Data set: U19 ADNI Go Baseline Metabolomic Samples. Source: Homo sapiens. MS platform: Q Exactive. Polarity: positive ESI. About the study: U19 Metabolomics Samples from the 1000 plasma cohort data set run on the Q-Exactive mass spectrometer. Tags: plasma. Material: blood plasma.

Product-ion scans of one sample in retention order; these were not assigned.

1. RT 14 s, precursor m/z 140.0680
strong (>30%): 82.9454 140.0680 80.9483 74.0970
medium (5-30%): 117.9905 95.0607 98.9756 128.0229 56.9655 119.0178 136.0009
weak (<5%): 116.9861 75.1003 110.0126

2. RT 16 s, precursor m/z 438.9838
strong (>30%): 403.0070
medium (5-30%): 381.0270 404.0103 80.9483 199.9903 164.9298
weak (<5%): 82.9454 62.9824 160.0602 96.9221

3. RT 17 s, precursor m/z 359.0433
strong (>30%): 359.0432 269.0479
medium (5-30%): 199.9903 287.0584 204.0240 301.0378 257.0479 255.0323 132.0030 62.9824 270.0515 138.0524
weak (<5%): 315.0529 146.0186 134.0187 226.0058 160.0343 189.0606 271.0644 288.0624 175.0450 313.0383

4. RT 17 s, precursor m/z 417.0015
strong (>30%): 381.0251
medium (5-30%): 199.9903 382.0286 359.0432 255.0321 302.0191 112.0996 323.0195
weak (<5%): 337.0347 269.0479 346.0086 62.9823

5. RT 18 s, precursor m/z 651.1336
strong (>30%): 315.0792 359.0432
medium (5-30%): 316.0825 269.0481
weak (<5%): 360.0476

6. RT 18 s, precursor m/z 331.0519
strong (>30%): 331.0547 287.0545 225.0543 243.0649
medium (5-30%): 269.0439 56.9655 305.0649 199.0753 261.0754 181.0645 125.1073 164.0226 288.0585 201.0546 217.0854 149.0596 236.8773 200.0225 226.0581 308.8986 244.0689 231.0650

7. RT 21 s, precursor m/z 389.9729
strong (>30%): 149.0232
medium (5-30%): 71.0861 345.9829 132.0031 57.0706 167.0336 291.9722
weak (<5%): 301.9930 273.9613 146.0186

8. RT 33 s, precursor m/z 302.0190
strong (>30%): 112.0997
medium (5-30%): 280.9046 302.0190 70.0657 230.8683 217.0269 84.9603 162.0088 113.1031 72.9378 114.9353 262.8774 157.0051 226.8928 238.8731 107.9505 256.8834 229.9984 99.0919 243.0066 75.0022 227.2776

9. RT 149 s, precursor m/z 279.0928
strong (>30%): 279.0930
medium (5-30%): 219.0567 86.0969 80.9483 149.0234
weak (<5%): 82.9454 220.0602 90.9771 204.0436 156.0427 164.7984 236.0695 168.0033 181.0741 85.9240 51.0471 64.9781 50.9046

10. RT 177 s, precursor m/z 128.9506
strong (>30%): 87.0045 113.9639
medium (5-30%): 97.0080 84.0813 84.0449 96.0097 105.0036 77.9993 111.9685 74.0242 88.9530 100.0248 120.0237 78.9976
weak (<5%): 86.0069 82.0657 118.0351

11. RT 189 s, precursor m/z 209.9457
strong (>30%): 149.0596 105.0338
medium (5-30%): 146.0298 80.9484 151.0388 84.9602 64.0164
weak (<5%): 105.0702 95.0494 107.0857 192.1020 123.1167 147.0247 139.1226 71.0497

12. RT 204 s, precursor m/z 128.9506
strong (>30%): 87.0045 113.9639
medium (5-30%): 96.0097 97.0080 84.0813 84.0449 88.9530 111.9686 77.9993
weak (<5%): 100.0247 86.0068 82.0657 78.9976 120.0236 74.0242

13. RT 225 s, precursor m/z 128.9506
strong (>30%): 87.0045 113.9639
medium (5-30%): 96.0097 77.9993 86.0068 84.0812 111.9685
weak (<5%): 84.0448 97.0080 82.0657

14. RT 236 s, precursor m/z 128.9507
strong (>30%): 87.0045 113.9638
medium (5-30%): 96.0097 77.9992 86.0068 111.9685 84.0812
weak (<5%): 84.0449

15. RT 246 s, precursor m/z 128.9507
strong (>30%): 87.0045 113.9638
medium (5-30%): 96.0096 77.9992 86.0068
weak (<5%): 111.9685 84.0813

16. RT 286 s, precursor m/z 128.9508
strong (>30%): 87.0045 113.9638
medium (5-30%): 96.0097 77.9993 86.0069 111.9685

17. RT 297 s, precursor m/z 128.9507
strong (>30%): 87.0045 113.9638
medium (5-30%): 96.0097 77.9993 86.0068
weak (<5%): 111.9685

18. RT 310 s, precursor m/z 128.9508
strong (>30%): 87.0045 113.9638
medium (5-30%): 96.0097 77.9993 86.0069
weak (<5%): 111.9685

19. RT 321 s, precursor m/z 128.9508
strong (>30%): 87.0045 113.9638
medium (5-30%): 96.0097 77.9993 86.0069 111.9685

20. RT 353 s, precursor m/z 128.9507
strong (>30%): 87.0045 113.9638
medium (5-30%): 96.0097 77.9992 86.0068
weak (<5%): 111.9685

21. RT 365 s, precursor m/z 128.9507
strong (>30%): 87.0045 113.9638
medium (5-30%): 96.0097 77.9993 86.0069
weak (<5%): 111.9685

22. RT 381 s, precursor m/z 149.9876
strong (>30%): 87.0045 113.9638 128.0193
medium (5-30%): 126.9720 131.9742 67.9355 96.0097 100.0246 140.9512 105.0035 99.0139 108.9045 144.9825 88.0046 86.0068
weak (<5%): 82.0142 146.0295 110.0203 110.0089 111.9688 77.9992 89.0603

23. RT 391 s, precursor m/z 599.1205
strong (>30%): 90.9771
medium (5-30%): 397.1639 379.1550 140.9245 196.9507 497.0877 471.6633 338.1482 557.4583 413.1418 283.3334 396.2802 415.7424
weak (<5%): 200.9344 554.0073 574.7557 565.8245 230.8110 158.0836 384.4205 385.2760 112.0447

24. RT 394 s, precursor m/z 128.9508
strong (>30%): 87.0045 113.9638
medium (5-30%): 96.0097 77.9993 86.0069
weak (<5%): 111.9685

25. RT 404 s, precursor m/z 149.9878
strong (>30%): 87.0045 113.9639
medium (5-30%): 131.9741 128.0193 67.9355 108.9045 126.9721 88.0047 100.0247 140.9512 111.9689 134.0713 77.9992 144.9825 96.0098
weak (<5%): 115.9641 99.0139 105.0337 56.8963 58.0392 62.9487 50.9308

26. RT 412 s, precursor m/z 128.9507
strong (>30%): 87.0045 113.9638
medium (5-30%): 96.0097 77.9993 86.0069
weak (<5%): 111.9685 84.0812

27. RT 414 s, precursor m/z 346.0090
strong (>30%): 90.9770 112.0996
medium (5-30%): 302.0189 217.0266 243.0060 70.0657 236.9064 64.9780 172.0292 162.0083 113.1028 114.9354 174.0086 130.9664 157.0058 183.9928
weak (<5%): 318.9467 212.0241 346.0092 90.9481 230.0352 99.0920

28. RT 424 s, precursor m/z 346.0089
strong (>30%): 90.9770 112.0996
medium (5-30%): 302.0189 236.9067 70.0658 217.0266 172.0290 64.9781 162.0085
weak (<5%): 113.1029 243.0058 229.9989 114.9352 186.0449 277.9099 258.0297 212.0242 99.0920 174.0083 72.9377

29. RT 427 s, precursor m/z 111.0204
strong (>30%): 88.0047 87.0045 97.0099 89.0024 98.0076
medium (5-30%): 70.0658 83.0609 96.0098 69.0453 71.0610 107.0129 85.0765
weak (<5%): 78.9995 68.0501 95.0606 77.9994 90.9481 106.0152 94.0656 59.0612 70.0293 72.9377

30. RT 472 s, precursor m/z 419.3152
strong (>30%): 149.0232 71.0861 57.0706 85.1017
medium (5-30%): 150.0267
weak (<5%): 72.0895

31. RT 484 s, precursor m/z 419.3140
strong (>30%): 149.0232 71.0861 85.1016
medium (5-30%): 57.0706 150.0265
weak (<5%): 72.0897 242.0049 145.8419 93.9217 50.9334

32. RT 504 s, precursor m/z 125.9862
strong (>30%): 84.9602
medium (5-30%): 84.0449 102.9706 67.9355 120.9809 56.9655 102.9485 103.9563 85.9459
weak (<5%): 84.9381

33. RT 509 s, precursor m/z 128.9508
strong (>30%): 87.0044 113.9638
medium (5-30%): 77.9993 96.0097 86.0068 111.9685

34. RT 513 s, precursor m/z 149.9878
strong (>30%): 128.0193 87.0045 100.0246 113.9638 126.9720
medium (5-30%): 67.9355 105.0035 140.9510 110.0089 118.0350 131.9741 144.9824 146.0296 86.9931 82.0143 99.0142 96.0097
weak (<5%): 88.0046 68.9433 127.9720 77.9992 129.0197

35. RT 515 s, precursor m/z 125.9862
strong (>30%): 84.9602
medium (5-30%): 102.9705 67.9355 84.0448 120.9809 85.9459 103.9562 56.9655 102.9484
weak (<5%): 118.9432

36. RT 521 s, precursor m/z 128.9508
strong (>30%): 87.0045 113.9638
medium (5-30%): 96.0096 77.9992 86.0068 111.9685

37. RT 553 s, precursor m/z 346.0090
strong (>30%): 112.0997 302.0190
medium (5-30%): 217.0269 70.0658 243.0058 172.0291 162.0084 114.9717 114.9353 303.0226 199.0175 116.9508 72.9377 157.0055 261.0170 258.0292 130.9662 115.9795 346.0093 174.0089 229.9989 212.0240

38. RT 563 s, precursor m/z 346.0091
strong (>30%): 112.0997 302.0191
medium (5-30%): 243.0061 217.0269 70.0658 90.9772 172.0293 113.1031 303.0213 346.0101 229.9988 157.0057 130.9664 186.0447 200.9717 162.0088 258.0292 212.0241 72.9377 64.9781 71.9298 116.9507

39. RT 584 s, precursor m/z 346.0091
strong (>30%): 112.0997 302.0191
medium (5-30%): 90.9772 217.0269 70.0658 229.9984 80.9485 258.0292 162.0085 72.9378 130.9665 132.9817 138.1833 303.0224 177.1784 211.9996 128.9872 150.9924 115.9794 181.7913 66.9300 67.9179
